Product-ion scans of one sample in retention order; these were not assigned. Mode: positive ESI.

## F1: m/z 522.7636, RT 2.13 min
strong (>30%): 86.095 129.102 332.144
medium (5-30%): 84.080 208.098 235.096 333.151 357.180 373.168 472.237

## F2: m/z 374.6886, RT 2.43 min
strong (>30%): 167.082 185.092 233.096 244.166
medium (5-30%): 104.053 147.113 215.085 217.133 226.155 245.149

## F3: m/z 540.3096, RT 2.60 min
strong (>30%): 200.140 215.140
medium (5-30%): 86.096 155.118 183.150 216.142 228.133 308.195 316.188 336.158

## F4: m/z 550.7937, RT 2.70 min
strong (>30%): 230.114
medium (5-30%): 136.076 155.082 217.134 231.117 235.144 245.129 263.139 337.224 365.220

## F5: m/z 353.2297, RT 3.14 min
strong (>30%): 353.230
medium (5-30%): 87.098 209.020 311.967 351.211
weak (<5%): 128.049 158.050 195.050 235.190 333.187

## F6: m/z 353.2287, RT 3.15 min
strong (>30%): 353.229
medium (5-30%): 101.055 118.998 135.114 155.049 189.137 251.101 263.191 294.038 351.214

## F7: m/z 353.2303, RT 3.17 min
strong (>30%): 353.233
medium (5-30%): 107.078 138.059 249.171 251.128 259.142 266.124 280.115 283.028 307.076

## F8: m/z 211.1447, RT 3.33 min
strong (>30%): 211.147
medium (5-30%): 86.096 86.970 98.046 104.978 109.031 134.070 165.117 176.023 183.157

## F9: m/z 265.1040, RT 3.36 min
strong (>30%): 265.107
medium (5-30%): 111.980 128.986 187.015 191.069 211.138 214.079 237.095 253.134 263.160

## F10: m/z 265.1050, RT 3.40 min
strong (>30%): 265.105
medium (5-30%): 153.054 189.116 191.093 198.013 203.035 242.130 244.755 245.148 257.095

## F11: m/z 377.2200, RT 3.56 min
strong (>30%): 377.225
medium (5-30%): 132.996 179.108 183.008 193.953 237.961 296.059 305.121 331.125 346.875

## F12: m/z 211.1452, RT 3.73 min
strong (>30%): 211.146
medium (5-30%): 86.100 122.098 126.993 140.051 165.064 172.987 183.158 185.163 195.144

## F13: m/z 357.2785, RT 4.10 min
strong (>30%): 357.279
medium (5-30%): 81.069 86.095 149.132 163.149 177.026 214.933 247.160 275.202 291.046

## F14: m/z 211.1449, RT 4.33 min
strong (>30%): 86.097 211.146
medium (5-30%): 84.961 98.060 149.930 154.073 155.157 168.136 194.107 195.121

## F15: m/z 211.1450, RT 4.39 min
strong (>30%): 211.142
medium (5-30%): 86.095 114.092 123.092 138.122 148.980 151.083 167.064 183.145 189.083

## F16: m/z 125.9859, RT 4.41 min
strong (>30%): 84.958
medium (5-30%): 81.036 83.975 84.937 86.059 108.044

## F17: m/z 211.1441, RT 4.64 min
strong (>30%): 211.141
medium (5-30%): 86.096 87.099 114.091 127.005 154.073 154.093 183.089 183.151 184.084

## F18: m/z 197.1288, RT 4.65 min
strong (>30%): 197.126
medium (5-30%): 74.929 151.977 154.967 155.095 164.964 171.004 175.005 179.031 187.095

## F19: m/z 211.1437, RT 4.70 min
strong (>30%): 211.146
medium (5-30%): 86.097 94.074 98.057 111.042 114.091 154.075 187.114 192.102 203.076

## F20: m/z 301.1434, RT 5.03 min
strong (>30%): 301.141
medium (5-30%): 84.081 131.004 131.929 135.120 159.013 191.993 258.286 258.984 283.995

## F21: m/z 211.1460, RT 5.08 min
strong (>30%): 211.144
medium (5-30%): 86.087 98.067 137.070 168.136 169.014 183.113 183.141
weak (<5%): 165.064

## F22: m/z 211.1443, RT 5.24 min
strong (>30%): 86.098 211.146
medium (5-30%): 95.086 114.091 149.935 163.032 179.950 186.912 192.907
weak (<5%): 154.090

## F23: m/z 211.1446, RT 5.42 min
strong (>30%): 211.147
medium (5-30%): 86.096 111.117 127.087 137.088 154.081 175.068 175.958 183.141 183.163

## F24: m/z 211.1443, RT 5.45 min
strong (>30%): 86.098 211.146
medium (5-30%): 98.060 152.092 172.958 175.078 183.156 184.960 192.089

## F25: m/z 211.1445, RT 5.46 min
strong (>30%): 211.148
medium (5-30%): 84.961 86.096 131.000 138.125 152.978 155.156 168.068 183.161 209.129

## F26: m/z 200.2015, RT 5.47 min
strong (>30%): 200.198
medium (5-30%): 83.086 86.060 111.119 142.059 147.987 153.146 158.954 183.177 191.061

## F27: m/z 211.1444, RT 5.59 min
strong (>30%): 86.098 211.142
medium (5-30%): 98.060 125.985 133.969 138.133 149.051 168.104 184.153 209.128

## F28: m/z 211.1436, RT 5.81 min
strong (>30%): 211.146
medium (5-30%): 86.096 114.092 155.078 175.974 183.151 188.936 197.066
weak (<5%): 98.050 137.106

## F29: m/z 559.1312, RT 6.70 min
strong (>30%): 559.133
medium (5-30%): 207.032 223.064 225.045 227.042 299.083 301.065 301.218 313.215 373.104

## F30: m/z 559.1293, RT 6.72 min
strong (>30%): 559.134
medium (5-30%): 136.122 171.101 207.042 227.114 235.068 297.788 357.066 372.106 431.281

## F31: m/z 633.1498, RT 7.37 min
strong (>30%): 633.149
medium (5-30%): 91.058 151.025 226.044 295.204 297.076 355.077 371.098 372.096 374.099

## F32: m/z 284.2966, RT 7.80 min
strong (>30%): 284.297
medium (5-30%): 83.088 101.058 148.951 222.898 240.290 243.175 251.909 261.894 279.905

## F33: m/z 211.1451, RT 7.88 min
strong (>30%): 211.147
medium (5-30%): 84.080 86.097 142.105 183.098 192.102 207.000
weak (<5%): 136.076 138.127 183.137

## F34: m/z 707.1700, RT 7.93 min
strong (>30%): 707.167
medium (5-30%): 373.102 563.508 564.507
weak (<5%): 227.045 301.054 355.061 372.106 430.091 431.083

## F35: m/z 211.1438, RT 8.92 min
strong (>30%): 211.142
medium (5-30%): 86.096 95.048 111.077 135.119 150.094 153.097 156.136 183.157 185.100

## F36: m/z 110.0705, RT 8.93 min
strong (>30%): 88.002 97.008 110.073
medium (5-30%): 97.996

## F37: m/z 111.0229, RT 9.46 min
strong (>30%): 88.006 97.012 106.017
medium (5-30%): 79.000 80.002 84.000 89.005 98.008 98.998 101.017

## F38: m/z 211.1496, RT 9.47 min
strong (>30%): 211.149
medium (5-30%): 83.089 86.099 100.079 110.075 123.061 138.127 166.071 169.098 189.987

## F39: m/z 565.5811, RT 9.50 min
strong (>30%): 282.285 310.318 311.321 327.343 565.576
medium (5-30%): 281.301 283.290 299.309 309.335 328.344

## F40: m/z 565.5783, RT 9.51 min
strong (>30%): 282.286 310.318 327.346 565.581
medium (5-30%): 281.301 283.289 299.312 300.322 309.333 311.319

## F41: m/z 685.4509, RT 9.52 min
strong (>30%): 685.451
weak (<5%): 140.906 156.964 164.150 251.120 331.190 376.302 512.246 518.962 665.467

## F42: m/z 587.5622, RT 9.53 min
strong (>30%): 587.561
weak (<5%): 80.951 107.965 221.011 247.895 253.131 295.230 310.336 333.156 417.371

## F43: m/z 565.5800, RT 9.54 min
strong (>30%): 282.286 299.315 310.317 565.580
medium (5-30%): 281.301 283.290 309.333 311.319 327.344 328.350

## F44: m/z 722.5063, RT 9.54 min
strong (>30%): 495.278 663.468 685.451
medium (5-30%): 327.086 383.151 439.213 496.280 607.406 664.472 686.456

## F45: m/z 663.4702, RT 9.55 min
strong (>30%): 327.085 383.149 439.213 495.277 551.344 607.406 608.410 663.469
medium (5-30%): 440.217 496.279

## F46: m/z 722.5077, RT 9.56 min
strong (>30%): 495.281 663.469 685.452 686.454
medium (5-30%): 327.087 439.213 496.284 551.340 607.408 664.471

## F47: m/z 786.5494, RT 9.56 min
strong (>30%): 124.089 125.085
medium (5-30%): 122.099 123.093 439.210 495.279 607.407 663.469 664.482
weak (<5%): 327.087

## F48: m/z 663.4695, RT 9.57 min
strong (>30%): 327.086 383.150 439.212 440.219 495.275 551.345 607.404 608.408 663.472
medium (5-30%): 552.340

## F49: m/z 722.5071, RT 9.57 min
strong (>30%): 495.276 663.469 685.448 686.454
medium (5-30%): 327.086 383.150 439.216 496.280 607.401 664.474

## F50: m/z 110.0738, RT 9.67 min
strong (>30%): 88.007 110.075
medium (5-30%): 79.012 79.996 94.002 97.009 98.008 100.019

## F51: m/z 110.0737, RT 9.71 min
strong (>30%): 110.073
medium (5-30%): 79.001 88.010 93.046 97.012 102.959
weak (<5%): 83.063

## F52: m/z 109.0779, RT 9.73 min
strong (>30%): 109.077
medium (5-30%): 88.006 93.052 97.010 98.003

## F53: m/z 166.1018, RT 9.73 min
strong (>30%): 83.062 122.121 123.106 124.092 125.089 131.054 148.088 166.103
medium (5-30%): 94.056 123.088

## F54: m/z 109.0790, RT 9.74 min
strong (>30%): 109.079
medium (5-30%): 79.000 97.012

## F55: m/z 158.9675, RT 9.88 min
strong (>30%): 90.978
medium (5-30%): 148.964 149.972

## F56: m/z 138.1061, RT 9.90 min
strong (>30%): 138.105
medium (5-30%): 81.076 96.060 96.083 97.078 123.076
weak (<5%): 123.099

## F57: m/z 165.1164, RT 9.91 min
strong (>30%): 83.061 120.085 124.089 148.089 165.116
medium (5-30%): 123.096 125.087 145.960 147.094 149.085

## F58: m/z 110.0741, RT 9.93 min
strong (>30%): 110.074
medium (5-30%): 85.042 88.006 98.001 107.016

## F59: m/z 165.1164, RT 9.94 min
strong (>30%): 83.063 124.090 165.119
medium (5-30%): 107.065 123.094 125.084 139.125 146.087 148.094 149.092

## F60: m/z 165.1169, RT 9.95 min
strong (>30%): 165.117
medium (5-30%): 83.062 110.091 122.069 124.076 124.088 125.087 126.106 147.090 148.088

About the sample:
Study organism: Homo sapiens
Mass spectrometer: maXis
Medium: reinforced clostridial medium
Extract: SPE, 100% methanol elution
Strain: Gardnerella vaginalis JCP8017A
Material: culture supernatant
Method: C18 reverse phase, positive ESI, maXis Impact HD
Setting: anaerobic
Dataset: HMP cultures full set
MassIVE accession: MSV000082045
